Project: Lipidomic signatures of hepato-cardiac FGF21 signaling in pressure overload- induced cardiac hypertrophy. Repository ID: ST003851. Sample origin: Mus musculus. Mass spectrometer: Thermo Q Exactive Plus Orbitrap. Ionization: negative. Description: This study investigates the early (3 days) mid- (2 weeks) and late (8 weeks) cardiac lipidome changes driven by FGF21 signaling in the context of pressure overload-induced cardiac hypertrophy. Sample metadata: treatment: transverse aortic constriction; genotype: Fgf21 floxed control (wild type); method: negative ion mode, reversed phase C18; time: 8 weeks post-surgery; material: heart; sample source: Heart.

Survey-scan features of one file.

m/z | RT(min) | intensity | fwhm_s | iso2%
176.8583 | 0.14 | 6.7e4 | 7 | -
218.8771 | 0.16 | 1.3e5 | 4 | -
218.8771 | 0.22 | 1.3e5 | 5 | -
210.8478 | 0.26 | 7.4e4 | 13 | -
176.8583 | 0.27 | 7.0e4 | 9 | -
330.8575 | 0.32 | 2.8e5 | 18 | -
161.8927 | 0.36 | 3.2e5 | 4 | -
210.8477 | 0.42 | 5.9e4 | 4 | -
161.8928 | 0.44 | 3.4e5 | 7 | -
218.8772 | 0.44 | 1.4e5 | 13 | -
151.8881 | 0.52 | 9.5e4 | 3 | -
218.8242 | 0.53 | 3.8e5 | 5 | -
200.9391 | 0.56 | 3.6e5 | 13 | -
160.9726 | 0.56 | 1.3e5 | 16 | -
206.9878 | 0.56 | 1.2e5 | 11 | -
243.0771 | 0.56 | 7.7e4 | 8 | -
226.9653 | 0.60 | 2.5e5 | 8 | -
202.9815 | 0.60 | 1.6e5 | 9 | -
218.9766 | 0.60 | 1.5e5 | 8 | -
171.0650 | 0.63 | 3.5e5 | 9 | -
187.0965 | 0.63 | 2.0e5 | 11 | -
173.0807 | 0.63 | 1.4e5 | 9 | -
217.8531 | 0.63 | 1.1e5 | 11 | -
220.8768 | 0.66 | 3.9e5 | 24 | -
163.8864 | 0.66 | 3.9e5 | 10 | -
216.8531 | 0.66 | 3.8e5 | 26 | -
307.9074 | 0.66 | 3.4e5 | 7 | -
157.8840 | 0.66 | 3.3e5 | 10 | -
221.8782 | 0.66 | 2.9e5 | 11 | -
160.8850 | 0.66 | 2.9e5 | 25 | -
218.8772 | 0.66 | 2.7e5 | 13 | -
156.9797 | 0.66 | 2.4e5 | 12 | -
192.9578 | 0.66 | 2.2e5 | 12 | -
224.8797 | 0.66 | 2.2e5 | 20 | -
274.8959 | 0.66 | 2.1e5 | 20 | -
240.9110 | 0.66 | 2.0e5 | 36 | -
236.9297 | 0.66 | 1.7e5 | 15 | -
243.9527 | 0.66 | 1.5e5 | 5 | -
346.0562 | 0.66 | 1.3e5 | 14 | -
175.9675 | 0.66 | 1.3e5 | 7 | -
223.1082 | 0.66 | 1.3e5 | 5 | -
176.8864 | 0.66 | 1.2e5 | 13 | -
859.5877 | 0.66 | 1.1e5 | 13 | -
290.9501 | 0.66 | 1.1e5 | 7 | -
180.8893 | 0.66 | 1.1e5 | 14 | -
159.9378 | 0.66 | 1.1e5 | 8 | -
325.1807 | 0.66 | 1.1e5 | 11 | -
173.0292 | 0.66 | 1.1e5 | 7 | -
233.9301 | 0.66 | 1.0e5 | 16 | -
314.8688 | 0.66 | 9.3e4 | 6 | -
160.9171 | 0.66 | 8.6e4 | 15 | -
176.9292 | 0.66 | 8.3e4 | 11 | -
230.9311 | 0.66 | 8.1e4 | 18 | -
214.8586 | 0.66 | 8.1e4 | 12 | -
297.8783 | 0.66 | 8.0e4 | 13 | -
263.9172 | 0.66 | 7.8e4 | 9 | -
177.8878 | 0.66 | 7.7e4 | 14 | -
185.9101 | 0.66 | 7.5e4 | 7 | -
174.8869 | 0.66 | 7.3e4 | 13 | -
561.0367 | 0.66 | 7.1e4 | 13 | -
185.8630 | 0.66 | 6.3e4 | 7 | -
463.0225 | 0.66 | 6.0e4 | 22 | -
289.9492 | 0.70 | 3.2e5 | 6 | -
158.0810 | 0.70 | 2.7e5 | 30 | -
200.8504 | 0.70 | 2.2e5 | 36 | -
306.9096 | 0.70 | 1.1e5 | 13 | -
172.8885 | 0.70 | 1.0e5 | 13 | -
177.9074 | 0.70 | 6.3e4 | 62 | -
201.8487 | 0.70 | 6.2e4 | 18 | -
483.0083 | 0.70 | 6.0e4 | 17 | -
243.9057 | 0.72 | 4.0e5 | 36 | -
245.0040 | 0.72 | 5.8e4 | 13 | -
266.1512 | 0.74 | 1.7e5 | 3 | -
209.9482 | 0.74 | 1.2e5 | 14 | -
244.9037 | 0.74 | 9.6e4 | 14 | -
243.8151 | 0.74 | 7.0e4 | 33 | -
468.0563 | 0.75 | 1.8e5 | 3 | -
304.8659 | 0.75 | 1.4e5 | 21 | -
197.8556 | 0.75 | 1.4e5 | 32 | -
259.9009 | 0.75 | 1.3e5 | 37 | -
247.8237 | 0.75 | 1.2e5 | 20 | -
207.1382 | 0.75 | 7.9e4 | 9 | -
209.8798 | 0.75 | 6.6e4 | 27 | -
202.8563 | 0.77 | 1.9e5 | 36 | -
302.8652 | 0.77 | 8.1e4 | 34 | -
242.8162 | 0.77 | 6.8e4 | 33 | -
309.1746 | 0.80 | 1.9e5 | 4 | -
158.8919 | 0.81 | 3.9e5 | 4 | -
333.8565 | 0.81 | 3.6e5 | 35 | -
334.8555 | 0.81 | 3.5e5 | 36 | -
330.8574 | 0.81 | 2.9e5 | 28 | -
338.8579 | 0.81 | 2.5e5 | 36 | -
279.1636 | 0.81 | 2.0e5 | 6 | -
176.8583 | 0.81 | 1.4e5 | 18 | -
190.8583 | 0.81 | 1.4e5 | 11 | -
194.0813 | 0.81 | 9.3e4 | 6 | -
301.8662 | 0.81 | 8.1e4 | 23 | -
241.8251 | 0.81 | 7.6e4 | 35 | -
341.8879 | 0.81 | 7.3e4 | 14 | -
201.8790 | 0.81 | 7.2e4 | 13 | -
323.1689 | 0.81 | 6.7e4 | 8 | -
411.0947 | 0.81 | 6.0e4 | 6 | -
394.2961 | 0.82 | 6.1e4 | 2 | -
241.1442 | 0.83 | 5.7e4 | 13 | -
245.8242 | 0.84 | 3.3e5 | 37 | -
586.3156 | 0.84 | 1.9e5 | 4 | -
353.2009 | 0.84 | 1.3e5 | 3 | -
219.8322 | 0.84 | 7.4e4 | 19 | -
239.8168 | 0.84 | 6.1e4 | 23 | -
161.8928 | 0.85 | 3.7e5 | 5 | -
335.8566 | 0.85 | 2.3e5 | 36 | -
150.8882 | 0.85 | 1.9e5 | 11 | -
197.8513 | 0.85 | 1.1e5 | 30 | -
192.8553 | 0.85 | 8.5e4 | 27 | -
447.1617 | 0.85 | 8.2e4 | 3 | -
208.8483 | 0.85 | 7.5e4 | 11 | -
248.8256 | 0.86 | 3.7e5 | 36 | -
195.8543 | 0.86 | 1.0e5 | 12 | -
397.2271 | 0.86 | 6.6e4 | 4 | -
158.8918 | 0.88 | 3.4e5 | 4 | -
386.2376 | 0.88 | 7.9e4 | 3 | -
298.8672 | 0.88 | 6.3e4 | 33 | -
245.8157 | 0.88 | 6.2e4 | 22 | -
218.8772 | 0.89 | 1.6e5 | 10 | -
562.3154 | 0.89 | 1.4e5 | 6 | -
293.1795 | 0.90 | 3.9e5 | 4 | -
326.1839 | 0.90 | 1.2e5 | 6 | -
425.1101 | 0.90 | 5.7e4 | 5 | -
233.1543 | 0.92 | 1.8e5 | 9 | -
512.2993 | 0.92 | 9.3e4 | 5 | -
611.1907 | 0.94 | 1.4e5 | 5 | -
576.2434 | 0.94 | 9.5e4 | 5 | -
419.0329 | 0.94 | 5.9e4 | 14 | -
640.3260 | 0.95 | 1.3e5 | 4 | -
610.1934 | 0.95 | 1.2e5 | 5 | -
859.5879 | 0.97 | 1.3e5 | 7 | -
271.2280 | 0.97 | 5.8e4 | 4 | -
504.3100 | 0.98 | 3.1e5 | 6 | -
678.3092 | 0.98 | 1.4e5 | 6 | -
1083.6638 | 0.98 | 6.8e4 | 5 | -
161.8928 | 1.00 | 3.4e5 | 10 | -
158.8918 | 1.00 | 3.1e5 | 6 | -
337.2061 | 1.00 | 1.2e5 | 4 | -
556.3259 | 1.00 | 8.8e4 | 3 | -
554.3022 | 1.00 | 8.2e4 | 6 | -
177.0182 | 1.02 | 1.0e5 | 3 | -
307.1952 | 1.02 | 7.4e4 | 4 | -
210.8476 | 1.02 | 6.7e4 | 3 | -
514.3199 | 1.03 | 3.4e5 | 7 | -
245.8945 | 1.03 | 2.3e5 | 16 | -
526.2943 | 1.03 | 2.1e5 | 3 | -
422.3283 | 1.03 | 1.8e5 | 4 | -
713.2599 | 1.03 | 9.8e4 | 6 | -
505.3135 | 1.03 | 9.5e4 | 6 | -
297.2437 | 1.03 | 8.4e4 | 3 | -
712.2619 | 1.03 | 7.9e4 | 6 | -
367.2317 | 1.03 | 5.8e4 | 9 | -
279.2331 | 1.04 | 2.6e5 | 4 | -
528.2732 | 1.04 | 1.9e5 | 3 | -
468.3332 | 1.04 | 6.8e4 | 3 | -
488.3044 | 1.05 | 2.8e5 | 5 | -
526.3152 | 1.05 | 2.2e5 | 4 | -
218.8771 | 1.06 | 1.1e5 | 13 | -
381.2321 | 1.06 | 9.0e4 | 4 | -
158.8919 | 1.08 | 3.1e5 | 32 | -
536.2996 | 1.08 | 2.6e5 | 4 | -
330.8574 | 1.08 | 2.2e5 | 9 | -
504.2734 | 1.08 | 1.0e5 | 4 | -
176.8582 | 1.08 | 9.5e4 | 16 | -
208.8482 | 1.08 | 6.0e4 | 8 | -
217.8775 | 1.09 | 2.2e5 | 30 | -
216.8531 | 1.11 | 2.6e5 | 13 | -
198.9034 | 1.11 | 1.9e5 | 21 | -
171.8841 | 1.11 | 1.4e5 | 30 | -
485.2828 | 1.12 | 8.1e4 | 5 | -
929.5649 | 1.15 | 3.8e5 | 3 | -
540.3221 | 1.15 | 2.0e5 | 4 | -
564.2039 | 1.15 | 1.6e5 | 6 | 77
959.6117 | 1.15 | 1.6e5 | 6 | -
613.2066 | 1.15 | 1.6e5 | 4 | -
567.2016 | 1.15 | 1.5e5 | 4 | -
532.2658 | 1.15 | 1.1e5 | 4 | -
612.2088 | 1.15 | 8.8e4 | 4 | -
267.2332 | 1.15 | 7.0e4 | 3 | -
212.9972 | 1.15 | 5.8e4 | 20 | -
210.8478 | 1.17 | 9.3e4 | 7 | -
274.1451 | 1.19 | 9.1e4 | 5 | -
473.2825 | 1.21 | 3.7e5 | 4 | -
859.5880 | 1.23 | 3.8e5 | 6 | 20
255.2328 | 1.23 | 3.4e5 | 5 | -
689.2597 | 1.23 | 2.9e5 | 5 | -
480.2997 | 1.23 | 2.8e5 | 4 | -
530.3022 | 1.23 | 2.6e5 | 5 | 33
688.2615 | 1.23 | 2.5e5 | 5 | -
557.3212 | 1.23 | 2.3e5 | 5 | -
762.6005 | 1.23 | 1.6e5 | 4 | -
608.3185 | 1.23 | 1.3e5 | 7 | -
839.6192 | 1.23 | 1.2e5 | 5 | -
624.3521 | 1.23 | 1.1e5 | 5 | -
1061.6800 | 1.23 | 1.0e5 | 5 | -
593.0438 | 1.23 | 7.6e4 | 7 | -
525.0186 | 1.24 | 6.8e4 | 5 | -
368.9995 | 1.24 | 6.7e4 | 8 | -
321.0178 | 1.24 | 5.8e4 | 27 | -
453.0180 | 1.26 | 5.7e4 | 14 | -
592.3624 | 1.28 | 1.2e5 | 3 | -
506.3252 | 1.28 | 1.1e5 | 5 | -
947.6112 | 1.28 | 6.8e4 | 3 | -
218.8771 | 1.29 | 1.4e5 | 4 | -
281.2487 | 1.29 | 1.3e5 | 5 | -
258.9008 | 1.31 | 3.7e5 | 14 | -
178.8576 | 1.31 | 1.7e5 | 4 | -
161.8844 | 1.32 | 3.6e5 | 27 | -
242.8233 | 1.32 | 3.5e5 | 26 | -
161.8928 | 1.32 | 3.3e5 | 22 | -
198.8635 | 1.32 | 2.8e5 | 16 | -
217.8776 | 1.32 | 2.7e5 | 25 | -
190.8583 | 1.32 | 1.1e5 | 24 | -
211.8492 | 1.32 | 5.7e4 | 30 | -
184.8887 | 1.33 | 3.9e5 | 22 | -
334.8555 | 1.33 | 3.1e5 | 26 | -
330.8575 | 1.33 | 2.6e5 | 26 | -
584.3575 | 1.33 | 2.4e5 | 3 | -
335.8566 | 1.33 | 2.3e5 | 25 | -
338.8580 | 1.33 | 1.9e5 | 25 | -
192.8553 | 1.33 | 7.5e4 | 24 | -
241.8251 | 1.33 | 6.8e4 | 24 | -
337.8558 | 1.33 | 5.7e4 | 24 | -
524.3360 | 1.37 | 1.8e5 | 6 | -
210.8478 | 1.37 | 8.1e4 | 4 | -
450.3594 | 1.37 | 7.2e4 | 3 | -
197.8513 | 1.39 | 8.9e4 | 24 | -
526.3517 | 1.43 | 3.3e5 | 5 | -
245.8241 | 1.43 | 3.3e5 | 25 | -
210.8478 | 1.43 | 8.1e4 | 6 | -
245.8158 | 1.43 | 6.4e4 | 24 | -
180.8584 | 1.44 | 2.2e5 | 26 | -
171.8842 | 1.44 | 1.5e5 | 24 | -
219.8747 | 1.44 | 8.7e4 | 25 | -
174.8598 | 1.50 | 1.5e5 | 26 | -
552.3676 | 1.50 | 6.0e4 | 4 | -
466.2940 | 1.51 | 1.4e5 | 5 | -
176.8582 | 1.52 | 7.1e4 | 11 | -
462.2995 | 1.53 | 2.9e5 | 4 | -
195.8543 | 1.53 | 7.5e4 | 24 | -
198.9034 | 1.60 | 3.1e5 | 25 | -
177.8589 | 1.60 | 1.5e5 | 26 | -
184.8629 | 1.60 | 1.4e5 | 26 | -
341.8844 | 1.60 | 7.0e4 | 25 | -
178.8577 | 1.61 | 1.5e5 | 21 | -
210.8478 | 1.61 | 8.2e4 | 7 | -
218.8772 | 1.62 | 1.4e5 | 28 | -
248.8256 | 1.64 | 3.3e5 | 25 | -
176.8582 | 1.64 | 6.9e4 | 4 | -
228.8533 | 1.64 | 6.1e4 | 24 | -
184.8887 | 1.65 | 3.7e5 | 19 | -
172.0967 | 1.66 | 2.1e5 | 5 | -
652.3836 | 1.67 | 7.7e4 | 5 | -
716.2931 | 1.70 | 2.9e5 | 5 | -
558.3333 | 1.70 | 2.5e5 | 5 | 30
636.3497 | 1.70 | 1.3e5 | 4 | -
283.2643 | 1.70 | 1.3e5 | 4 | -
839.6192 | 1.70 | 1.2e5 | 4 | -
820.2145 | 1.70 | 8.6e4 | 6 | -
176.9969 | 1.70 | 7.2e4 | 14 | -
671.2853 | 1.70 | 6.5e4 | 6 | -
447.0274 | 1.70 | 6.4e4 | 8 | -
682.3395 | 1.71 | 3.5e5 | 5 | -
158.0810 | 1.71 | 3.1e5 | 88 | -
859.5880 | 1.71 | 3.0e5 | 5 | 21
717.2909 | 1.71 | 2.5e5 | 5 | -
585.3520 | 1.71 | 2.0e5 | 6 | -
508.3304 | 1.71 | 1.8e5 | 5 | -
762.6005 | 1.71 | 9.5e4 | 5 | -
819.2164 | 1.71 | 6.5e4 | 6 | -
405.0171 | 1.71 | 5.9e4 | 12 | -
431.0160 | 1.71 | 5.8e4 | 13 | -
159.8836 | 1.73 | 2.8e5 | 101 | -
281.0054 | 1.73 | 5.8e4 | 7 | -
594.3780 | 1.76 | 3.2e5 | 5 | -
564.3310 | 1.76 | 1.2e5 | 6 | -
215.8452 | 1.78 | 6.7e4 | 75 | -
198.8634 | 1.80 | 2.7e5 | 6 | -
427.1585 | 1.80 | 1.4e5 | 3 | -
443.1533 | 1.80 | 8.2e4 | 4 | -
327.2334 | 1.81 | 1.3e5 | 4 | -
176.8582 | 1.83 | 6.8e4 | 6 | -
178.8576 | 1.86 | 1.5e5 | 10 | -
230.9878 | 1.90 | 5.8e4 | 12 | -
225.1239 | 1.91 | 3.1e5 | 56 | -
161.8928 | 1.91 | 3.0e5 | 25 | -
667.5329 | 1.91 | 1.6e5 | 4 | -
355.0200 | 1.91 | 8.5e4 | 25 | -
305.0230 | 1.91 | 5.7e4 | 15 | -
164.8942 | 1.92 | 3.4e5 | 100 | -
150.8882 | 1.92 | 3.1e5 | 5 | -
504.1506 | 1.92 | 3.0e5 | 4 | -
505.1490 | 1.92 | 2.9e5 | 4 | -
501.1515 | 1.92 | 2.6e5 | 4 | -
506.1506 | 1.92 | 2.3e5 | 4 | -
200.9391 | 1.92 | 1.8e5 | 7 | -
445.1904 | 1.92 | 1.7e5 | 4 | -
503.1497 | 1.92 | 1.6e5 | 4 | -
152.8853 | 1.92 | 1.3e5 | 5 | -
429.1952 | 1.92 | 1.3e5 | 4 | -
210.8478 | 1.92 | 1.1e5 | 11 | -
244.9035 | 1.92 | 9.8e4 | 5 | -
746.6143 | 1.92 | 8.8e4 | 5 | -
473.2828 | 1.92 | 8.7e4 | 5 | -
162.8872 | 1.92 | 8.5e4 | 5 | -
176.8581 | 1.92 | 8.3e4 | 6 | -
160.9726 | 1.92 | 7.2e4 | 11 | -
208.8482 | 1.92 | 6.9e4 | 4 | -
156.8969 | 1.92 | 6.0e4 | 42 | -
238.9320 | 1.92 | 5.7e4 | 10 | -
180.8584 | 1.94 | 2.4e5 | 177 | -
178.8576 | 1.94 | 1.7e5 | 5 | -
369.0363 | 1.94 | 6.8e4 | 6 | -
403.1587 | 1.97 | 7.7e4 | 4 | -
419.1535 | 1.97 | 6.6e4 | 4 | -
161.8928 | 2.00 | 2.9e5 | 6 | -
184.8887 | 2.02 | 3.7e5 | 23 | -
176.8582 | 2.02 | 6.0e4 | 5 | -
218.8772 | 2.03 | 1.4e5 | 23 | -
554.3830 | 2.03 | 9.7e4 | 7 | -
210.8477 | 2.06 | 7.5e4 | 4 | -
244.9035 | 2.08 | 8.1e4 | 9 | -
379.1588 | 2.11 | 1.4e5 | 4 | -
395.1534 | 2.11 | 9.2e4 | 4 | -
494.3255 | 2.16 | 7.4e4 | 5 | -
466.3304 | 2.17 | 6.0e4 | 5 | -
176.8583 | 2.18 | 7.6e4 | 7 | -
178.8577 | 2.21 | 1.5e5 | 17 | -
180.9723 | 2.21 | 9.9e4 | 41 | -
176.8582 | 2.23 | 6.6e4 | 5 | -
184.8886 | 2.24 | 3.6e5 | 5 | -
210.8478 | 2.24 | 7.5e4 | 7 | -
228.8533 | 2.25 | 7.0e4 | 93 | -
184.8887 | 2.36 | 3.5e5 | 5 | -
161.8928 | 2.38 | 3.1e5 | 11 | -
176.8582 | 2.38 | 8.1e4 | 6 | -
184.8887 | 2.40 | 3.4e5 | 3 | -
218.8772 | 2.41 | 1.2e5 | 14 | -
178.8577 | 2.43 | 1.6e5 | 26 | -
176.8582 | 2.43 | 1.0e5 | 7 | -
161.8927 | 2.45 | 3.0e5 | 3 | -
622.4094 | 2.50 | 6.3e4 | 5 | -
184.8887 | 2.52 | 3.9e5 | 31 | -
161.8928 | 2.52 | 3.3e5 | 4 | -
176.8582 | 2.56 | 7.1e4 | 9 | -
218.8772 | 2.63 | 1.2e5 | 10 | -
335.8565 | 2.67 | 2.7e5 | 62 | -
374.1724 | 2.68 | 3.5e5 | 5 | -
436.1320 | 2.68 | 1.3e5 | 5 | -
433.1326 | 2.68 | 8.5e4 | 3 | -
434.1311 | 2.68 | 8.0e4 | 4 | -
210.8478 | 2.68 | 7.8e4 | 15 | -
341.8577 | 2.68 | 7.5e4 | 16 | -
355.1587 | 2.70 | 3.8e5 | 4 | -
371.1535 | 2.70 | 2.6e5 | 4 | -
359.8460 | 2.70 | 1.1e5 | 7 | -
433.1132 | 2.70 | 9.6e4 | 4 | -
430.1335 | 2.70 | 8.6e4 | 4 | -
430.1136 | 2.70 | 8.1e4 | 3 | -
330.8575 | 2.71 | 2.8e5 | 63 | -
176.8581 | 2.71 | 6.8e4 | 15 | -
227.9065 | 2.72 | 1.5e5 | 189 | -
247.8237 | 2.72 | 1.3e5 | 62 | -
297.1464 | 2.76 | 8.0e4 | 8 | -
152.8853 | 2.77 | 3.1e5 | 6 | -
274.8959 | 2.77 | 2.9e5 | 8 | -
171.8841 | 2.77 | 2.4e5 | 79 | -
312.1724 | 2.77 | 2.0e5 | 129 | -
197.8557 | 2.77 | 2.0e5 | 7 | -
164.8879 | 2.77 | 1.9e5 | 7 | -
217.8533 | 2.77 | 1.2e5 | 8 | -
746.6142 | 2.77 | 1.1e5 | 9 | -
170.8321 | 2.77 | 1.1e5 | 7 | -
163.8884 | 2.77 | 8.2e4 | 7 | -
201.8486 | 2.77 | 8.2e4 | 8 | -
176.8582 | 2.77 | 7.5e4 | 9 | -
202.8583 | 2.77 | 7.0e4 | 9 | -
166.8900 | 2.77 | 6.8e4 | 8 | -
725.6424 | 2.77 | 6.6e4 | 8 | -
279.1636 | 2.77 | 6.3e4 | 18 | -
161.8928 | 2.81 | 3.6e5 | 22 | -
159.9744 | 2.81 | 3.6e5 | 8 | -
202.8563 | 2.81 | 3.6e5 | 7 | -
240.9111 | 2.81 | 3.5e5 | 8 | -
489.2164 | 2.81 | 3.2e5 | 5 | -
723.5956 | 2.81 | 3.1e5 | 5 | -
161.9124 | 2.81 | 2.7e5 | 8 | -
184.8629 | 2.81 | 2.5e5 | 7 | -
265.1480 | 2.81 | 2.2e5 | 8 | -
183.9161 | 2.81 | 2.2e5 | 181 | -
557.1520 | 2.81 | 2.1e5 | 5 | -
573.1470 | 2.81 | 2.1e5 | 5 | -
177.9074 | 2.81 | 1.9e5 | 7 | -
259.9009 | 2.81 | 1.9e5 | 12 | -
197.8513 | 2.81 | 1.8e5 | 9 | -
